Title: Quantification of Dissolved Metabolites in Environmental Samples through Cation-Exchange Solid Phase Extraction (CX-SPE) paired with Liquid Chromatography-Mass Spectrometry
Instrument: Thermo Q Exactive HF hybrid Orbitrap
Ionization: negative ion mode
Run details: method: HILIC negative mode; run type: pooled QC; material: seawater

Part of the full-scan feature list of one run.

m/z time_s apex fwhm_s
116.928 7 8.4e7 3
61.987 7 7.8e7 4
96.959 7 3.5e7 3
85.999 7 1.8e7 3
66.009 7 1.3e7 3
117.928 7 9.8e6 5
88.003 7 6.5e6 3
94.004 7 5.2e6 4
69.008 7 3.4e6 4
80.964 7 3.3e6 6
99.925 7 3.2e6 3
93.020 7 3.0e6 3
112.998 7 1.9e6 3
84.019 7 1.5e6 3
98.955 7 1.5e6 3
156.996 7 1.4e6 4
75.008 7 1.4e6 17
85.029 7 1.3e6 4
87.019 7 1.2e6 4
112.985 7 1.1e6 3
184.007 7 1.1e6 4
128.009 7 8.8e5 4
100.039 7 8.6e5 3
99.019 7 8.6e5 3
228.070 7 7.3e5 4
115.920 7 6.9e5 3
87.008 7 6.7e5 8
100.003 7 6.6e5 3
98.024 7 6.4e5 4
63.991 7 6.3e5 4
82.953 7 6.0e5 3
126.030 7 5.8e5 5
93.008 7 5.4e5 7
72.992 7 5.1e5 5
96.008 7 4.9e5 17
88.987 7 4.9e5 4
111.019 7 4.7e5 4
72.008 7 4.7e5 4
124.015 7 4.4e5 5
85.003 7 4.1e5 4
114.019 7 4.0e5 4
83.024 8 4.1e6 6
109.040 8 2.5e6 29
82.040 8 1.8e6 21
65.013 8 1.7e6 30
92.024 8 1.3e6 25
68.013 8 9.0e5 21
110.035 8 7.1e5 20
111.055 8 6.3e5 7
82.029 8 5.8e5 29
124.051 8 5.7e5 23
95.024 8 5.7e5 9
122.035 8 5.1e5 9
61.000 8 4.9e5 6
157.015 8 4.8e5 62
115.003 8 4.6e5 6
347.004 8 4.5e5 3
215.074 8 4.3e5 18
107.024 8 4.2e5 7
108.056 8 4.0e5 21
194.906 9 1.8e6 8
148.051 9 7.4e5 24
117.018 9 6.8e5 16
106.040 10 1.8e7 24
107.035 10 2.6e6 25
91.029 10 2.1e6 24
132.056 10 2.0e6 8
120.056 10 1.4e6 12
130.040 10 1.1e6 5
121.051 10 1.1e6 23
133.051 10 9.9e5 8
105.045 10 8.8e5 18
171.067 10 7.8e5 17
131.036 10 7.6e5 9
136.051 10 7.4e5 29
118.040 10 7.2e5 17
157.051 10 7.2e5 8
163.062 10 7.0e5 30
147.067 10 6.9e5 17
159.067 10 6.8e5 17
134.035 10 6.1e5 25
186.078 10 5.9e5 17
150.067 10 5.2e5 24
90.009 10 4.9e5 7
146.072 10 4.2e5 6
175.062 10 4.2e5 23
162.067 10 4.2e5 8
177.078 10 4.1e5 24
172.062 10 4.0e5 16
144.056 10 3.9e5 7
156.012 12 7.3e6 103
122.035 19 4.5e5 16
81.045 22 7.7e5 34
123.056 26 3.9e5 24
61.987 32 2.5e6 42
139.006 37 3.9e5 41
122.035 51 4.3e5 11
66.009 51 4.1e5 4
96.976 71 3.7e5 16
66.009 75 4.4e5 5
61.987 76 2.1e6 12
239.068 83 3.3e6 8
238.072 83 1.0e6 7
222.077 86 6.8e5 7
199.170 88 1.0e6 12
293.177 88 4.7e5 8
210.041 89 1.2e6 7
326.087 89 4.2e5 10
211.036 90 1.2e6 8
185.154 91 3.8e5 8
237.130 92 5.7e5 6
255.103 92 3.8e5 7
171.139 93 2.9e6 7
241.047 93 7.8e5 6
253.145 93 4.7e5 12
65.013 93 1.8e6 7
120.056 93 1.1e6 8
107.043 93 1.0e6 10
130.040 93 9.3e5 17
68.013 93 6.7e5 11
148.051 93 6.1e5 19
90.009 93 4.9e5 14
93.008 93 4.9e5 8
122.035 93 4.4e5 11
66.009 93 4.1e5 11
253.088 94 3.0e6 7
61.987 94 3.0e6 16
167.057 94 1.5e6 336
210.060 94 8.7e5 8
211.277 94 6.3e5 11
212.877 94 6.2e5 11
207.082 94 4.1e5 6
61.116 94 3.6e5 14
157.123 95 1.2e7 6
298.055 95 5.4e6 7
62.996 95 5.4e6 153
194.082 95 2.2e6 8
212.131 95 8.4e5 12
168.050 96 1.1e6 335
186.079 96 6.6e5 7
172.062 96 4.5e5 13
119.061 96 4.5e5 7
198.079 96 4.4e5 13
144.056 96 4.0e5 7
212.075 97 6.9e8 9
61.995 97 7.2e6 29
141.000 97 1.6e6 9
194.046 97 7.5e5 7
148.113 97 6.8e5 7
202.108 97 6.5e5 6
138.019 97 5.0e5 8
221.082 97 4.3e5 8
283.639 97 3.8e5 14
199.134 97 3.6e5 8
227.038 98 5.1e6 7
182.009 98 3.1e6 7
61.001 98 9.3e5 19
177.092 98 9.3e5 7
165.055 98 5.4e5 6
198.059 98 4.9e5 7
283.265 99 1.7e6 130
163.014 99 8.9e5 6
226.054 99 7.3e5 9
212.016 99 6.7e5 10
205.160 99 5.9e5 334
129.989 99 5.1e5 8
272.024 99 4.8e5 5
143.107 100 1.2e7 6
61.987 100 3.8e6 7
255.234 100 2.9e6 616
206.047 100 6.1e5 308
253.051 100 4.0e5 6
226.010 100 4.0e5 7
183.005 101 1.8e6 6
165.040 101 4.8e5 7
210.041 102 4.1e6 6
228.070 102 1.4e6 12
211.000 102 6.2e5 6
230.013 102 4.5e5 6
91.029 103 1.9e6 7
65.013 103 1.9e6 4
213.023 103 1.9e6 8
82.040 103 1.5e6 3
92.024 103 1.3e6 4
145.051 103 1.3e6 7
131.036 103 8.6e5 17
68.013 103 7.2e5 3
136.051 103 6.4e5 7
110.035 103 6.2e5 5
82.029 103 5.7e5 8
262.055 103 5.5e5 6
124.051 103 5.4e5 4
96.976 103 4.3e5 36
175.062 103 3.8e5 4
111.055 103 3.8e5 8
83.024 104 2.5e6 4
281.053 104 9.4e5 8
135.008 104 7.5e5 8
123.056 104 5.7e5 8
163.076 104 4.2e5 6
65.997 104 4.2e5 10
61.987 105 2.9e6 6
244.029 105 5.9e5 6
61.002 105 5.0e5 6
181.050 105 4.9e5 9
185.118 105 4.6e5 9
166.014 106 1.1e6 6
241.018 106 7.7e5 7
207.082 107 1.0e6 7
215.002 108 9.2e5 6
129.091 109 4.3e6 6
182.155 109 2.1e6 12
171.102 110 1.1e6 14
122.035 110 3.9e5 8
173.118 111 6.2e5 6
145.086 111 3.9e5 6
107.049 111 3.7e5 7
181.991 112 1.3e7 6
196.061 112 5.2e5 6
83.024 113 2.0e6 17
82.040 113 1.2e6 6
92.024 113 9.2e5 7
107.043 113 7.5e5 8
68.013 113 5.8e5 6
110.035 113 4.5e5 17
152.035 114 3.7e5 7
149.060 115 2.9e6 6
117.091 116 4.6e5 7
112.985 117 2.3e6 5
166.014 118 1.7e6 8
184.991 118 4.5e5 6
230.013 119 2.7e6 6
243.034 119 5.4e5 6
149.076 120 6.2e5 7
144.045 120 5.4e5 7
148.070 120 4.4e5 8
165.055 121 3.5e6 6
135.044 121 9.5e5 8
95.979 121 6.5e5 118
199.007 123 1.3e8 6
115.076 123 1.6e7 6
183.102 123 7.2e5 6
61.996 123 4.1e5 22
79.956 123 4.0e5 7
96.976 123 4.0e5 5
220.989 123 3.9e5 6
106.040 123 1.8e7 17
137.024 123 4.6e6 6
93.034 123 2.1e6 6
65.013 123 1.9e6 8
145.051 123 1.1e6 17
131.036 123 7.0e5 17
136.051 123 6.5e5 8
147.067 123 6.2e5 8
66.009 123 5.5e5 6
122.035 123 4.7e5 7
186.078 123 4.7e5 8
172.062 123 3.7e5 5
215.002 124 9.8e5 6
61.001 124 5.3e5 6
138.019 125 2.3e7 6
61.987 125 2.2e6 19
159.102 125 7.7e5 6
108.021 125 5.2e5 5
180.033 125 4.9e5 5
182.013 127 6.4e5 5
239.002 127 4.2e5 7
96.976 127 4.1e5 6
163.040 130 6.1e5 6
184.991 131 4.4e7 6
157.086 131 9.8e5 9
151.092 131 7.3e5 7
135.044 132 6.8e5 6
173.118 132 5.9e5 6
121.029 133 2.4e6 12
213.023 133 5.5e5 5
161.081 133 5.3e5 5
147.012 133 4.8e5 5
173.082 133 3.9e5 7
99.008 134 2.5e6 4
91.021 134 2.1e6 5
109.040 134 1.1e6 9
145.050 134 1.0e6 4
225.161 134 7.3e5 6
92.024 134 6.5e5 7
159.045 134 5.5e5 5
149.024 134 5.5e5 5
221.046 134 4.6e5 4
101.060 135 3.7e6 4
167.087 135 2.8e6 4
137.076 135 2.6e6 5
143.071 135 9.5e5 5
101.023 135 9.0e5 5
136.070 135 8.0e5 5
237.125 135 5.4e5 51
185.082 135 4.5e5 5
126.904 135 3.8e5 8
166.081 135 3.7e5 4
131.071 136 1.3e6 4
159.102 136 1.2e6 4
145.086 136 7.3e5 4
103.039 136 5.2e5 4
149.027 137 1.1e6 4
204.124 137 5.7e5 7
147.066 137 4.3e5 7
134.046 138 4.1e5 27
153.981 139 5.8e5 10
96.976 139 4.6e5 11
132.056 141 1.1e6 11
121.051 141 5.8e5 8
130.040 141 5.1e5 9
133.051 141 4.3e5 8
131.036 141 4.2e5 8
163.062 141 4.1e5 9
118.040 141 3.8e5 9
61.987 147 2.2e6 39
168.030 147 1.3e6 15
377.143 147 4.4e5 307
139.006 147 4.4e5 112
170.997 147 3.9e5 45
169.098 147 3.8e5 67
144.066 148 4.3e5 12
172.958 161 6.5e5 37
167.997 161 5.0e5 23
96.976 163 5.8e5 33
131.036 164 4.0e5 12
139.006 165 3.9e5 76
125.035 169 3.8e5 17
132.867 172 3.8e5 29
114.935 174 5.3e6 11
337.907 174 1.1e6 15
339.905 174 4.4e5 15
123.901 175 8.1e5 15
61.001 175 4.1e5 15
106.040 178 1.8e7 7
107.035 178 2.5e6 7
109.040 178 2.2e6 7
91.029 178 1.8e6 7
65.013 178 1.7e6 7
82.040 178 1.5e6 7
95.951 178 1.2e6 9
145.051 178 1.1e6 7
92.024 178 1.1e6 7
105.045 178 8.3e5 7
121.051 178 8.3e5 7
130.040 178 8.2e5 7
133.051 178 7.2e5 7
118.040 178 7.1e5 7
148.051 178 6.4e5 7
68.013 178 6.3e5 8
136.051 178 6.1e5 8
123.056 178 6.0e5 7
163.062 178 5.9e5 7
159.067 178 5.8e5 7
157.051 178 5.5e5 7
82.029 178 5.2e5 9
110.035 178 4.9e5 8
90.009 178 4.8e5 7
134.035 178 4.7e5 8
186.078 178 4.6e5 7
95.024 178 4.4e5 17
66.009 178 4.3e5 17
111.055 178 3.8e5 7
93.008 178 3.6e5 7
139.965 179 7.6e7 9
79.956 179 2.4e6 10
93.972 179 1.2e6 10
121.955 179 1.2e6 9
140.965 179 4.7e5 10
132.056 181 1.4e6 7
120.056 181 1.0e6 7
131.036 181 6.6e5 7
147.067 181 5.1e5 7
150.067 181 4.3e5 7
153.981 185 8.2e5 14
123.011 185 5.6e5 27
91.029 187 9.5e5 8
125.035 187 4.8e5 22
129.060 188 7.4e6 13
61.987 191 1.9e6 26
119.975 192 3.3e6 8
152.035 193 3.8e5 9
79.956 194 3.8e5 31
61.987 199 2.1e6 13
131.036 202 5.3e5 10
133.991 203 8.0e5 13
148.062 207 8.9e5 18
114.935 208 9.2e5 8
228.034 209 8.8e5 19
61.987 212 1.8e6 8
114.935 216 7.7e5 39
200.002 217 1.2e6 14
80.964 217 8.1e5 231
136.991 219 1.8e6 12
82.040 221 1.2e6 12
110.035 221 4.9e5 12
169.069 221 4.0e5 14
106.040 222 1.3e7 21
107.035 222 2.0e6 21
109.040 222 1.7e6 21
